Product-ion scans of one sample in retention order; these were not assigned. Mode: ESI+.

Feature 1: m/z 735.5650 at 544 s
735.562 <999>
733.561 <270>
732.560 <236>
698.526 <27>
645.037 <25>
375.033 <23>
361.273 <42>
292.152 <25>
283.276 <21>
185.068 <21>
184.075 <103>
125.001 <156>
104.102 <62>
86.105 <23>

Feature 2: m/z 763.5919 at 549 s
763.582 <55>
761.583 <999>
760.578 <894>
184.078 <71>
124.995 <77>

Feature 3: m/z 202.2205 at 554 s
143.165 <134>
142.848 <52>
142.159 <748>
103.094 <134>
101.059 <127>
100.108 <999>

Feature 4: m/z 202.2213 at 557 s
146.147 <71>
142.158 <999>
131.149 <108>
128.134 <117>
102.084 <108>
100.104 <287>
96.940 <77>

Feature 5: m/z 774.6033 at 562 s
774.605 <999>
763.392 <105>
758.622 <138>
722.253 <194>
644.402 <86>
637.521 <124>
459.333 <67>
393.280 <81>
392.281 <170>
387.272 <184>
385.246 <192>
294.302 <95>
184.078 <92>
104.099 <86>

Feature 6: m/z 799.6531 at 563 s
799.653 <999>
758.549 <171>
745.454 <135>
615.118 <179>
581.584 <187>
502.309 <163>
478.321 <135>
410.278 <135>
300.029 <131>
266.269 <183>
184.075 <398>
124.999 <446>
107.134 <159>
104.103 <211>

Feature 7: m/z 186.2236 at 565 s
132.963 <79>
130.161 <999>
128.134 <162>

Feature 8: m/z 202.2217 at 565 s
143.168 <102>
142.948 <59>
142.157 <999>
115.071 <80>
100.107 <641>

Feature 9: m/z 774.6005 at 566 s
774.603 <999>
768.076 <81>
676.565 <95>
642.328 <66>
635.535 <163>
508.346 <66>
496.187 <111>
386.282 <105>
386.081 <66>
385.281 <228>
294.309 <70>
292.250 <87>
184.073 <360>
98.978 <83>

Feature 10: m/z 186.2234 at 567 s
130.642 <41>
130.155 <999>
129.606 <54>
128.139 <216>

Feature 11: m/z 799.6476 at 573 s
799.656 <999>
782.722 <209>
744.596 <153>
743.443 <257>
722.496 <144>
661.588 <157>
660.612 <192>
651.434 <135>
536.252 <161>
520.234 <157>
515.227 <140>
478.367 <140>
329.163 <161>
184.080 <231>

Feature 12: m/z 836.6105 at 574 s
836.623 <999>
825.451 <145>
782.553 <149>
741.551 <202>
662.402 <175>
578.530 <171>
577.521 <223>
524.359 <162>
493.408 <162>
481.899 <153>
389.250 <175>
342.303 <153>
124.993 <434>
86.086 <153>

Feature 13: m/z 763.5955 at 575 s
763.587 <88>
761.584 <999>
760.580 <835>
184.077 <80>
124.998 <101>

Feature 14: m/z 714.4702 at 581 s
714.466 <999>
712.502 <41>
650.432 <29>
606.368 <25>
577.780 <34>
577.513 <83>
502.330 <24>
496.392 <27>
337.268 <31>
184.082 <32>
125.001 <62>
113.073 <25>
104.103 <58>
98.978 <37>

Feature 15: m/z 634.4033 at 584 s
634.399 <999>
630.609 <40>
620.437 <39>
617.458 <42>
575.212 <45>
498.279 <46>
496.412 <45>
495.390 <39>
371.202 <55>
359.067 <43>
313.309 <53>
125.991 <43>
125.030 <52>
104.118 <42>

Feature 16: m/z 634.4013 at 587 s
634.402 <999>
632.384 <62>
631.591 <33>
619.395 <54>
617.419 <51>
614.373 <33>
584.911 <59>
495.405 <42>
478.344 <36>
348.751 <25>
347.940 <56>
312.228 <36>
124.998 <92>
109.094 <49>

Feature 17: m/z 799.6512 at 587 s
799.649 <999>
796.614 <145>
758.557 <385>
711.468 <183>
599.484 <136>
514.289 <155>
503.474 <141>
503.314 <183>
440.122 <136>
378.303 <216>
184.074 <718>
124.995 <178>
104.110 <291>
98.981 <164>

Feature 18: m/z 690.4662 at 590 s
690.469 <999>
688.489 <43>
628.388 <22>
552.492 <18>
357.691 <18>
345.873 <22>
296.258 <17>
279.110 <14>
184.076 <105>
124.998 <59>
119.084 <17>
104.102 <51>
98.982 <17>
86.086 <14>

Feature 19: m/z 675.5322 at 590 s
673.466 <224>
672.422 <672>
656.622 <199>
579.502 <211>
510.593 <218>
504.276 <192>
439.239 <186>
394.199 <192>
349.918 <237>
186.102 <256>
184.068 <999>
155.090 <333>
124.993 <941>
98.981 <448>

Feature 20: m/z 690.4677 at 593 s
690.472 <999>
688.477 <33>
686.814 <13>
673.420 <13>
671.531 <14>
645.418 <14>
632.304 <18>
610.413 <15>
513.448 <13>
495.010 <16>
184.066 <28>
124.999 <143>
104.098 <23>
98.986 <13>

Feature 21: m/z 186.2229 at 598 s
131.164 <109>
130.155 <999>
128.141 <164>

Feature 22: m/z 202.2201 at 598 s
184.203 <55>
146.154 <42>
143.167 <109>
142.156 <999>
129.100 <46>
102.088 <61>
101.122 <49>
100.106 <347>
97.068 <46>

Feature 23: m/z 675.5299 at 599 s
673.440 <170>
662.472 <162>
661.431 <181>
659.590 <140>
657.568 <158>
490.460 <170>
387.672 <144>
301.061 <162>
276.090 <136>
184.071 <501>
124.998 <999>
121.074 <177>
105.108 <140>
104.103 <302>

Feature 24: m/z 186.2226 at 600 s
137.036 <91>
131.146 <81>
130.157 <999>
130.043 <120>
128.141 <122>

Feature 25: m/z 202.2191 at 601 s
142.163 <999>
129.143 <94>
103.124 <70>
101.114 <121>
100.112 <705>
95.047 <108>

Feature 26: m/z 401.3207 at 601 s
366.327 <94>
365.315 <630>
342.018 <94>
338.927 <116>
336.163 <139>
321.211 <136>
296.332 <103>
296.222 <343>
295.229 <996>
277.220 <999>
123.106 <97>
117.063 <94>
98.981 <149>
96.082 <149>

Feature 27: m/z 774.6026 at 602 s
774.607 <999>
758.541 <61>
734.584 <45>
686.938 <73>
636.551 <45>
635.524 <75>
392.300 <81>
385.266 <329>
355.105 <49>
307.296 <52>
184.076 <75>
125.006 <184>
109.098 <52>
98.983 <58>

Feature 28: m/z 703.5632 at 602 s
703.555 <999>
701.545 <360>
700.439 <121>
689.463 <56>
684.500 <59>
620.405 <59>
565.564 <63>
429.077 <52>
337.263 <96>
261.040 <65>
184.069 <114>
124.998 <725>
104.110 <66>
86.087 <74>

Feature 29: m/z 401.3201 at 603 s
365.303 <452>
358.288 <138>
338.010 <162>
296.242 <371>
295.223 <999>
279.986 <141>
278.206 <272>
277.217 <607>
253.258 <187>
139.115 <173>
99.072 <152>
98.092 <131>
91.048 <187>
45.910 <131>

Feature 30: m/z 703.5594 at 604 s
703.566 <999>
701.536 <826>
700.456 <120>
690.476 <75>
689.498 <75>
685.535 <89>
659.206 <87>
560.428 <152>
451.302 <73>
424.322 <79>
383.340 <75>
313.274 <93>
184.073 <323>
125.002 <392>

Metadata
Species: Homo sapiens
MS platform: micrOTOF-Q II
Study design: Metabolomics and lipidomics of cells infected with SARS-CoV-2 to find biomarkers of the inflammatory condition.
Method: HPLC-MS, micrOTOF-Q II
Dataset: Study on the metabolomics and lipidomics approach of cells infected by SARS-CoV-2 virus (Brazil)
Tags: mass spectrometry, metabolomics, lipidomics, SARS-CoV-2
